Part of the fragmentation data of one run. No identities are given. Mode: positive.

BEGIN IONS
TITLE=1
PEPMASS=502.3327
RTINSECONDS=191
86.9998 127
89.0157 415
102.9977 225
133.0505 520
147.0466 190
161.0650 602
162.0700 121
163.0802 289
173.0663 465
175.0816 131
191.0791 793
192.0833 130
199.0857 211
205.0967 662
206.1010 138
217.0985 258
235.1108 532
247.1481 476
273.1665 121
291.1784 999
292.1823 232
485.3073 188
END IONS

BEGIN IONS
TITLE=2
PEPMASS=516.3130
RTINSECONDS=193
86.9998 368
102.9982 999
131.0346 309
133.0290 196
133.0515 251
135.0453 197
145.0697 145
147.0455 217
161.0649 504
163.0800 212
173.0667 450
175.0772 229
187.0849 170
191.0797 456
205.0970 645
217.0983 155
219.1107 160
235.1116 308
247.1487 327
249.1284 237
281.1572 148
291.1790 539
END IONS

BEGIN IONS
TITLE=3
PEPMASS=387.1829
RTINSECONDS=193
83.0040 40
93.0272 42
98.9426 138
104.9918 44
105.0296 67
107.0450 59
109.0615 44
119.0472 52
121.0630 78
133.0672 40
135.0822 57
147.0826 63
159.0861 72
174.9863 999
175.9915 65
192.9997 74
227.0231 64
231.0568 84
275.0510 141
331.1171 455
332.1197 52
385.2798 44
END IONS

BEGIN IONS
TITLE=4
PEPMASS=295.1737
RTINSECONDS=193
83.0409 185
84.9835 268
95.0426 183
100.9819 595
105.0294 182
109.0614 200
119.0473 417
121.0632 264
123.0072 224
133.0654 967
137.0249 719
139.0775 508
147.0838 450
151.0791 218
157.0693 195
161.0648 393
165.0242 716
175.0828 999
179.0786 328
193.0959 952
203.0804 231
221.0942 830
END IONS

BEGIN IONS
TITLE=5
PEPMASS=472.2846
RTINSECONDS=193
86.9993 387
95.0435 593
102.9984 999
117.0307 472
119.0479 541
123.0425 342
133.0306 476
135.0454 890
144.0155 544
159.0490 350
159.0861 448
161.0656 716
163.0806 385
173.0670 778
175.0841 400
187.0840 381
191.0797 783
205.0957 627
217.0975 377
247.1466 860
291.1761 852
305.1996 410
END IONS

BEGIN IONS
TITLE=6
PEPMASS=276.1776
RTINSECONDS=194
136.0405 610
137.0432 53
164.0401 999
165.0433 89
204.0747 45
220.1092 494
230.0742 77
276.1777 156
END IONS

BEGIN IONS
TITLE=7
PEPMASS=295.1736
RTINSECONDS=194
83.0399 197
91.0113 198
100.9825 312
105.0293 245
107.0449 282
109.0251 217
109.0614 207
119.0477 598
123.0064 397
123.0434 191
133.0654 999
137.0250 491
137.0614 286
147.0833 606
151.0791 358
153.0221 232
161.0648 283
165.0247 443
175.0830 545
179.0793 434
193.0958 726
221.0941 272
END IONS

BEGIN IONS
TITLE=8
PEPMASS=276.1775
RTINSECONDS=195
136.0408 559
137.0441 48
164.0399 999
165.0433 99
203.0608 76
220.1096 471
221.1127 52
230.0742 171
276.1775 103
END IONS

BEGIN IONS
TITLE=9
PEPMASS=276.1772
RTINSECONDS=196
105.0297 62
119.0474 54
131.0487 47
133.0656 183
146.0388 57
147.0833 83
149.0638 66
159.0492 59
159.0858 90
161.0650 999
161.1010 56
162.0682 126
171.0873 67
173.1022 60
175.0826 139
189.0994 57
189.1363 97
203.0793 53
203.1537 50
217.1350 237
231.1523 48
234.1635 196
END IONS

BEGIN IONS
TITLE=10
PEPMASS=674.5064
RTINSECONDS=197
99.0392 73
115.0373 92
117.0528 999
118.0553 99
131.0342 82
175.1031 748
176.1072 92
233.1534 319
276.1759 47
291.1996 127
295.2097 48
335.2061 82
336.2102 50
337.2210 69
359.2081 43
674.5038 57
END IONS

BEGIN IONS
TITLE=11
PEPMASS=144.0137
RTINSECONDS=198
111.9824 376
112.9904 999
113.9938 89
115.0153 46
126.0000 258
144.0141 319
END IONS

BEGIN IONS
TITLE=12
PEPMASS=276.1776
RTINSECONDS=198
105.0292 51
119.0475 60
131.0493 52
133.0657 184
146.0392 73
147.0837 93
149.0632 68
157.0695 43
159.0491 65
159.0854 90
161.0651 999
162.0686 113
171.0870 60
173.1033 48
175.0826 135
189.1001 57
189.1367 103
217.1348 223
218.1372 42
234.1633 188
END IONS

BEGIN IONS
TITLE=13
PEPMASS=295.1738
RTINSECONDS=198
84.9836 171
105.0289 212
107.0453 164
109.0614 136
119.0472 484
121.0638 273
133.0656 999
134.0699 142
135.0811 146
145.0675 150
147.0837 814
161.0649 319
161.1007 157
163.0814 211
165.0601 162
173.0668 135
175.0824 315
177.0992 156
179.0779 212
189.1009 141
193.0954 430
209.0926 568
END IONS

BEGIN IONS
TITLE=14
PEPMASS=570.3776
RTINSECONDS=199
161.0650 617
162.0683 55
175.0816 86
177.0975 61
193.0963 63
203.0817 304
209.0923 198
217.1353 222
218.1379 43
220.1096 392
221.0943 124
231.1520 157
234.1630 238
249.1646 82
259.1496 356
260.1516 50
274.1620 63
276.1782 999
277.1633 353
278.1664 79
295.1737 215
317.1593 55
END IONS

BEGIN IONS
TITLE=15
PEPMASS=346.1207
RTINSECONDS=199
117.0081 88
133.0649 101
145.0683 143
154.9941 116
159.0848 95
160.0563 123
173.0669 181
174.9430 95
187.1208 236
195.0301 513
197.0283 103
211.0639 305
212.0592 999
213.0448 221
214.0561 260
215.1175 109
223.0516 159
254.0744 386
256.0698 124
268.1264 281
274.1623 101
346.1210 405
END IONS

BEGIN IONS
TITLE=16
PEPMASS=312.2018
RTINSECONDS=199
84.9837 198
95.0427 194
107.0448 258
115.0153 224
119.0476 305
121.0636 272
133.0659 999
135.0819 224
147.0833 711
161.0642 362
175.0823 419
177.1001 221
179.0787 440
193.0764 332
193.0952 667
203.0822 175
207.0768 258
209.0929 925
217.0988 193
221.0936 203
249.1646 180
277.1613 323
END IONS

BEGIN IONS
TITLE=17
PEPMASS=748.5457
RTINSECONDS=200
86.9995 40
89.0157 430
131.0346 142
133.0504 999
134.0540 65
175.0677 60
177.0835 450
178.0860 46
195.0965 48
221.1151 92
239.1272 96
283.1583 121
327.1880 112
371.2166 77
748.5441 81
END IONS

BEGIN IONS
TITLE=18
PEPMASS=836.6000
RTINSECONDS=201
89.0160 535
131.0363 98
133.0505 999
134.0541 198
141.0188 125
155.0386 303
173.0514 102
175.0663 97
177.0822 568
195.0975 102
239.1264 82
265.1438 74
283.1574 83
327.1869 84
381.1317 87
387.1765 75
415.2459 94
449.3450 79
459.2702 83
481.2383 98
483.1966 111
737.5065 81
END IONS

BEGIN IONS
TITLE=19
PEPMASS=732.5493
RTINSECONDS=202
99.0382 96
115.0355 70
117.0531 999
118.0567 54
131.0344 48
157.0916 46
175.1042 819
176.1099 54
233.1528 319
234.1563 41
291.1989 115
349.2494 42
381.1362 54
732.5488 155
END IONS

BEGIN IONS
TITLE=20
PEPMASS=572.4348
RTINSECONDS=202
86.9996 128
89.0158 758
102.9976 423
104.9935 129
119.0106 105
131.0372 113
133.0506 999
134.0542 151
152.0743 117
153.0589 92
155.0380 103
177.0831 446
179.0887 124
195.0933 97
215.1042 382
219.1147 162
221.1168 150
239.1281 126
283.1528 106
283.2479 480
284.2497 202
569.3286 93
END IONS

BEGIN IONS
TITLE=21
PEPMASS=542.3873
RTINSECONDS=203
86.9999 113
89.0159 299
95.0424 62
102.9982 999
109.0610 113
121.0475 57
121.0600 54
123.0785 90
131.0332 134
133.0504 99
135.0452 55
147.0325 159
163.0659 92
177.0828 126
191.0696 90
207.0958 54
215.1096 58
217.0818 56
227.1768 138
235.0931 68
487.3214 59
489.3325 86
END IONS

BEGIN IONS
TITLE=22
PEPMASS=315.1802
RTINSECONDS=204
93.0270 133
95.0430 164
104.9918 116
105.0290 132
107.0457 125
109.0606 137
115.0148 114
119.0471 147
121.0640 164
131.0491 187
135.0818 133
137.0621 133
147.0480 131
157.0331 124
171.0524 185
187.0839 999
188.0874 121
199.0847 193
213.1034 132
297.1116 197
313.2202 637
315.1800 114
END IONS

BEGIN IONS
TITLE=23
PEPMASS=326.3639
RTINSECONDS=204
91.0105 133
95.0426 62
98.9422 171
104.9932 409
105.0296 226
109.0619 80
121.0636 66
123.0821 39
131.0489 38
133.0308 43
133.0664 61
149.0631 37
149.1006 52
186.1938 314
187.1987 40
207.0562 116
218.0925 61
223.0512 38
233.1201 48
282.0836 38
324.1817 39
326.3649 999
END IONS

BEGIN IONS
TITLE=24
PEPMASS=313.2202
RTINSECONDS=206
93.0270 139
95.0424 239
104.9917 177
105.0293 173
107.0449 189
109.0612 538
119.0480 173
121.0629 208
123.0412 201
123.0799 317
133.0653 153
135.0813 193
137.0610 331
147.0832 253
149.0990 283
151.0777 139
151.1174 168
203.1547 156
249.2000 224
279.2149 241
297.1120 186
313.2199 999
END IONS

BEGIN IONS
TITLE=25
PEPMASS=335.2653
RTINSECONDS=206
81.0252 545
95.0427 498
105.0265 586
107.0447 338
109.0598 805
119.0467 458
121.0627 552
123.0433 370
131.0510 476
133.0660 570
135.0830 332
137.0612 381
147.0822 687
149.0988 711
157.0690 338
159.0847 999
173.1046 376
191.0278 330
199.1215 361
255.1895 370
260.0294 376
261.0405 713
END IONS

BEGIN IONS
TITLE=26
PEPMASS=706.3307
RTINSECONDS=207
68.9849 104
85.0553 83
89.0173 235
123.0408 88
133.0497 454
155.0379 999
173.0513 109
175.0704 97
177.0856 243
241.0869 190
259.0938 80
265.1467 100
319.2092 86
327.1994 224
335.2067 190
345.1422 87
367.1263 83
379.2653 89
395.2213 83
703.3784 125
704.4375 107
704.5207 125
END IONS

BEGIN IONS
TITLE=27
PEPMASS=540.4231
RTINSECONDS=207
102.0499 112
123.0796 171
283.2460 454
284.2498 72
340.3082 999
341.3118 249
366.3257 56
540.4238 151
END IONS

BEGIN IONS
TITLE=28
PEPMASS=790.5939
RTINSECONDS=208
86.9985 48
89.0152 73
99.0376 68
102.9984 48
115.0368 115
117.0528 999
118.0553 80
133.0503 131
155.0382 201
157.0911 65
175.1037 755
176.1093 75
177.0824 83
233.1548 323
277.1988 112
291.1989 106
327.2004 43
349.2471 43
752.6263 50
773.5640 40
787.4283 105
790.5920 156
END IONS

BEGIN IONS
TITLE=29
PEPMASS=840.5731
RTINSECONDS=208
86.9987 79
89.0154 388
121.0270 147
131.0349 160
133.0508 974
147.0477 168
165.0604 173
175.0672 154
177.0837 406
191.0802 100
193.0956 79
209.0931 101
221.1141 91
233.1674 589
234.1715 73
259.1877 105
277.1982 999
278.2001 179
321.2265 222
823.5543 124
824.5490 91
840.5722 515
END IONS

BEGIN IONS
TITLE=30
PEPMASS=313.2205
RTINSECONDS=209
91.0103 81
95.0426 99
105.0287 62
106.0451 80
109.0601 45
115.0156 60
119.0466 40
121.0640 99
123.0788 46
137.0613 39
137.0995 42
139.0777 41
167.0530 40
235.1106 46
239.0888 51
254.1108 809
255.1165 272
255.2127 47
256.1085 119
299.1126 68
311.2804 119
313.2200 999
END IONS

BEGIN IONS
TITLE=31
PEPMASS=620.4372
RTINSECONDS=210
87.0001 83
89.0158 438
121.0273 260
133.0504 831
147.0474 219
149.0632 89
165.0605 340
177.0837 355
209.0925 155
221.1154 72
233.1679 886
234.1715 144
259.1864 78
277.1985 999
278.2021 218
321.2277 123
477.9829 73
491.2805 107
540.0021 170
603.4105 238
604.4111 82
620.4375 185
END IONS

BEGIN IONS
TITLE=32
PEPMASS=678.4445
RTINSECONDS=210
86.9988 146
89.0173 111
102.9984 999
104.0015 102
121.0269 172
131.0337 243
133.0502 331
147.0348 306
149.0634 98
163.0657 82
165.0604 190
175.0671 200
191.0658 167
207.0975 109
209.0922 165
233.1682 845
277.1978 930
278.2026 139
321.2246 121
375.2024 84
675.4310 87
678.4493 329
END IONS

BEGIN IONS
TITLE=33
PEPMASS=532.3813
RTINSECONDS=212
89.0157 374
121.0269 580
133.0504 650
135.0475 91
147.0455 357
149.0623 103
163.0798 107
165.0600 422
177.0835 290
184.0466 119
209.0926 135
233.1672 999
234.1717 147
277.1978 756
278.2008 127
315.1618 92
321.2294 122
403.2261 170
477.2130 102
515.3508 145
530.3477 100
530.3954 152
END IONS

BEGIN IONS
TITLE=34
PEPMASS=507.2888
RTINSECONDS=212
89.0147 11
107.0486 8
129.0205 9
131.0155 12
135.0458 13
137.0273 8
145.0651 13
147.0810 8
152.0739 9
159.0861 12
185.0136 12
188.1733 10
193.0911 10
207.1152 8
257.0818 8
353.2928 9
449.2797 78
450.2890 19
504.3570 110
505.2607 10
505.3430 38
507.2890 999
END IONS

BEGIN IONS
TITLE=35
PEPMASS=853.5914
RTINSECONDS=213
117.0536 9
175.1050 9
319.2148 5
399.2403 5
419.2300 5
481.2796 20
482.2861 7
495.2526 6
851.4457 8
851.5781 44
853.5910 999
END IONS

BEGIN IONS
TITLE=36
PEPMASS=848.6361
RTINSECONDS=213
89.0155 83
99.0377 86
115.0377 108
117.0526 999
118.0548 113
133.0502 187
157.0894 60
175.1042 717
176.1071 111
177.0843 68
233.1536 434
291.2010 103
319.2116 77
349.2507 94
453.1964 60
481.2791 241
489.2032 122
831.6089 57
845.5311 106
846.4775 79
846.5185 87
848.6468 206
END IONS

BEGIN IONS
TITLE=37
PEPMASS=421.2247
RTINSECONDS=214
95.0420 84
119.0469 130
121.0635 147
128.9817 182
133.0287 120
133.0630 98
135.0452 65
135.0787 96
146.9463 104
147.0842 77
149.0988 85
155.0346 81
161.1031 103
177.0957 69
185.0517 133
187.0843 184
201.1010 85
221.0335 92
241.1400 85
321.1274 96
361.2232 71
419.2334 999
END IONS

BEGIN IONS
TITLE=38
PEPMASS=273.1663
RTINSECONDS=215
129.0334 50
157.0695 174
185.0686 109
197.1066 102
212.1312 195
225.1038 319
226.1097 67
227.1564 101
240.1299 432
241.1323 55
255.1545 999
256.1584 141
273.1670 166
END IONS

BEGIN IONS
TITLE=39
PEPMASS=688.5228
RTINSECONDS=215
89.0158 486
133.0504 999
134.0534 49
175.0682 51
177.0833 470
178.0869 48
195.1089 41
221.1140 106
327.2365 66
383.1945 45
435.2224 53
459.2701 41
503.3030 366
504.3047 89
685.4118 72
685.5112 201
686.3931 49
686.5119 70
688.5218 112
END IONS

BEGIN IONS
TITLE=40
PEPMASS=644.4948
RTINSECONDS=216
86.9995 41
89.0157 481
118.0113 44
131.0358 58
133.0508 999
134.0535 54
175.0688 47
177.0830 428
178.0865 61
221.1146 83
265.1445 43
283.2421 51
346.2019 59
459.2741 300
460.2779 65
641.3820 83
END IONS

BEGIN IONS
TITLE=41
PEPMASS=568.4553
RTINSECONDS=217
102.0500 87
123.0796 154
311.2794 337
312.2831 65
368.3412 999
369.3448 257
394.3592 53
568.4554 195
END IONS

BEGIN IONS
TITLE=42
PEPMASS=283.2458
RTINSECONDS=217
69.0215 174
79.0084 347
81.0234 305
83.0401 507
93.0275 393
95.0429 999
97.0228 298
97.0590 373
107.0456 489
109.0612 525
111.0398 138
111.0773 149
121.0632 559
123.0432 141
123.0788 203
125.0596 137
135.0812 508
139.0777 163
149.0994 412
153.0946 145
163.1178 254
271.1192 197
END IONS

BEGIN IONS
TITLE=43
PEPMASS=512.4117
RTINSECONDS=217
85.0558 60
89.0160 647
95.0430 63
107.0305 67
107.0447 67
121.0634 55
125.0599 79
131.0332 55
131.0487 50
133.0501 999
134.0538 109
149.0976 57
172.0697 60
177.0835 228
178.0859 80
179.0863 47
283.1578 109
311.2767 47
327.1878 418
509.2545 51
509.3073 169
510.2989 62
END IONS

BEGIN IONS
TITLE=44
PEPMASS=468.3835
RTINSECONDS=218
85.0567 227
89.0154 714
95.0437 233
107.0449 157
119.0459 159
121.0610 195
123.0429 152
123.0794 313
133.0502 999
134.0584 160
145.0677 207
161.1033 169
163.0805 231
165.0949 176
177.0842 216
180.0552 156
195.0953 166
283.1570 163
311.2807 223
368.3453 223
465.3006 387
466.2982 309
END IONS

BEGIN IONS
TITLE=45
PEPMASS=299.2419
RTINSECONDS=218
69.0217 270
81.0241 795
83.0393 296
85.0201 207
85.0563 167
93.0264 228
95.0431 999
97.0588 330
99.0387 222
105.0281 217
107.0453 251
109.0609 939
113.0574 270
119.0470 239
121.0640 253
123.0787 294
133.0659 357
135.0819 335
137.0972 196
147.0843 313
149.0998 205
161.1017 161
END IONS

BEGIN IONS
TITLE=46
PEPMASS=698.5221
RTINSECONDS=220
102.9973 77
104.0658 255
132.0678 131
133.0508 162
147.0497 58
177.0829 148
179.0898 80
321.2263 119
343.2106 76
369.2466 57
375.2423 52
397.2250 67
401.2209 115
401.2599 67
402.2271 53
403.2706 53
405.2838 49
421.2448 60
695.4254 59
695.4839 215
696.4615 75
698.5240 999
END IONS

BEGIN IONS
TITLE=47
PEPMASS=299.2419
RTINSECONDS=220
67.0049 232
81.0241 676
83.0402 252
93.0261 220
95.0429 999
97.0592 312
105.0284 189
107.0449 396
109.0614 602
119.0478 234
121.0635 297
123.0433 201
123.0791 462
127.0738 219
133.0648 389
135.0807 223
141.0932 697
147.0840 405
151.1149 247
161.1008 231
283.0949 181
297.1263 222
END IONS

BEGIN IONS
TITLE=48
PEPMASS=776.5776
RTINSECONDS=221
71.0360 79
89.0162 420
117.0526 163
133.0503 999
134.0535 137
169.1662 192
175.0656 80
177.0842 562
178.0894 92
184.0439 84
213.1947 104
221.1136 133
257.2281 206
265.1463 93
301.2576 120
321.2266 149
369.2516 150
430.2875 128
693.4791 82
759.5546 122
773.4361 86
776.5803 330
END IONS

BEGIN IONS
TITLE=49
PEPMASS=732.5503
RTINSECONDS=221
85.0555 89
89.0159 629
99.0756 68
104.0672 79
117.0523 160
133.0500 999
134.0540 80
169.1641 166
177.0832 463
213.1973 107
221.1157 101
257.2270 176
301.2578 100
369.2542 75
386.2019 228
387.1979 73
437.2606 73
715.5292 124
716.5294 77
729.5339 231
730.5380 89
732.5486 239
END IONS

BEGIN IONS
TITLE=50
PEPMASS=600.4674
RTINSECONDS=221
85.0557 84
89.0155 504
133.0502 999
155.1110 186
169.1660 106
177.0841 534
200.1177 210
213.1967 112
221.1155 101
245.2054 106
247.2203 80
257.2271 143
263.1459 82
263.2181 144
265.2332 129
281.2301 232
283.2448 153
299.2422 655
300.2449 152
301.2576 84
415.2452 157
583.4395 142
END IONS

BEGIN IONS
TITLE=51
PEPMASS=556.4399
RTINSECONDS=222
85.0566 133
86.9997 45
89.0159 686
113.0932 56
117.0524 47
133.0504 999
134.0535 47
169.1653 144
177.0831 407
213.1976 93
221.1155 66
257.2277 92
283.1596 42
301.2575 67
371.2162 101
539.4141 124
END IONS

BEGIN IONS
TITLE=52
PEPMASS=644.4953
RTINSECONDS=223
89.0154 915
105.0287 111
113.0965 116
117.0527 113
118.0112 185
133.0503 999
134.0535 146
151.0643 113
169.1652 161
177.0849 613
231.1498 124
283.2468 314
301.2578 125
321.2233 234
343.1146 153
343.2107 826
344.2115 206
347.2013 140
347.2471 201
641.3869 256
642.3979 177
644.4897 229
END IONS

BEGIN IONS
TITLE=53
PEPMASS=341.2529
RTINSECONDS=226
81.0242 118
93.0274 154
95.0420 114
97.0590 136
104.9925 60
107.0487 86
109.0631 192
119.0466 122
121.0642 136
123.0452 57
123.0807 102
136.0555 68
149.1019 56
155.0742 75
163.1158 66
171.0538 76
203.1517 69
205.1030 59
324.9101 64
339.2375 129
339.3076 67
341.2538 999
END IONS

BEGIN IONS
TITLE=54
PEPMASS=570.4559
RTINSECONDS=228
89.0155 534
133.0501 999
134.0550 63
177.0829 401
178.0874 52
221.1145 57
327.1861 44
371.2166 346
372.2188 71
END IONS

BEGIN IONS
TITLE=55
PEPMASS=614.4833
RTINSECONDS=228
89.0157 570
131.0336 55
133.0502 999
134.0506 54
177.0835 447
178.0884 46
183.1844 73
221.1152 67
371.2169 42
415.2451 276
416.2500 65
481.2018 107
597.4583 43
611.3488 173
612.3563 88
614.4815 71
END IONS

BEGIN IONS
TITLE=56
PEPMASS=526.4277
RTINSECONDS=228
89.0155 607
133.0504 999
134.0545 74
177.0837 323
178.0877 51
221.1149 66
239.1275 72
283.1590 96
327.1875 427
328.1912 63
END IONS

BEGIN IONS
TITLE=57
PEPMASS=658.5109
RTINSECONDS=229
85.0563 57
89.0157 513
109.0615 137
117.0523 85
124.0478 55
133.0507 999
134.0533 72
137.0608 76
177.0834 461
183.1832 84
221.1171 86
283.1010 53
309.2714 53
355.2684 161
369.1692 138
459.2702 97
639.3227 98
641.4805 124
655.3809 95
656.3870 121
656.5096 113
658.5124 110
END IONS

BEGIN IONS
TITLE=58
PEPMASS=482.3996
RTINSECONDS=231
71.0366 99
86.9985 73
89.0154 999
90.0206 86
107.0291 78
109.0611 70
119.0483 66
131.0479 62
133.0507 926
134.0541 94
145.0682 79
151.0432 64
151.0624 63
177.0839 369
183.1855 86
195.0946 126
239.1259 64
283.1573 497
465.3755 114
479.2602 140
479.3291 89
480.3198 74
END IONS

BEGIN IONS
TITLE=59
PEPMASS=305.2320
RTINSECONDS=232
81.0232 161
95.0432 343
107.0463 119
109.0619 274
119.0475 84
121.0633 237
123.0791 183
133.0648 136
135.0816 558
147.0836 213
149.1002 348
151.1149 77
161.1024 138
163.1172 143
175.1207 203
177.1345 199
203.1546 141
230.0732 100
259.2232 999
260.2268 138
287.2214 95
305.2310 111
END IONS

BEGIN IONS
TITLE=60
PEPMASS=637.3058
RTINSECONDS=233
147.0833 99
239.0257 56
337.0105 380
338.0153 44
393.0765 426
394.0819 71
469.1118 93
473.1752 52
525.1769 435
526.1793 130
581.2411 999
582.2448 315
583.2471 60
621.3110 44
634.4577 46
637.3056 238
END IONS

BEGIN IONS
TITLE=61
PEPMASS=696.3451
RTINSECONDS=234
133.0501 45
147.0811 47
171.1090 151
184.0461 74
199.1425 111
251.1464 41
324.3137 75
337.0097 132
353.2489 42
393.0782 139
525.1760 329
526.1780 63
581.2416 999
582.2430 307
583.2451 62
637.3068 622
638.3074 197
659.2881 879
660.2925 146
693.4552 128
END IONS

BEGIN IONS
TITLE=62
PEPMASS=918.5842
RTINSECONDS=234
117.0548 85
123.0039 133
131.0315 87
133.0259 100
177.0901 102
265.2300 111
282.2591 181
283.2664 97
393.0807 92
441.2935 116
495.3203 149
525.1762 136
557.3132 113
581.2401 836
582.2446 188
613.3726 143
637.3039 999
638.3109 203
781.3668 105
915.5826 147
916.5093 92
916.6321 115
END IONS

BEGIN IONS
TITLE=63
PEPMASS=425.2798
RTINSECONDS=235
109.0610 7
126.0011 8
133.0281 7
148.9892 14
181.0529 6
315.1051 7
371.2112 15
422.2015 14
423.2075 23
423.2796 8
425.2794 999
END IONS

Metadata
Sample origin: Pseudo-nitzschia multistriata
Instrument: impact HD
Material: culture supernatant (exometabolome)
Extract: methanol; C18 solid phase extraction
Project: Pseudo-nitzschia multistriata
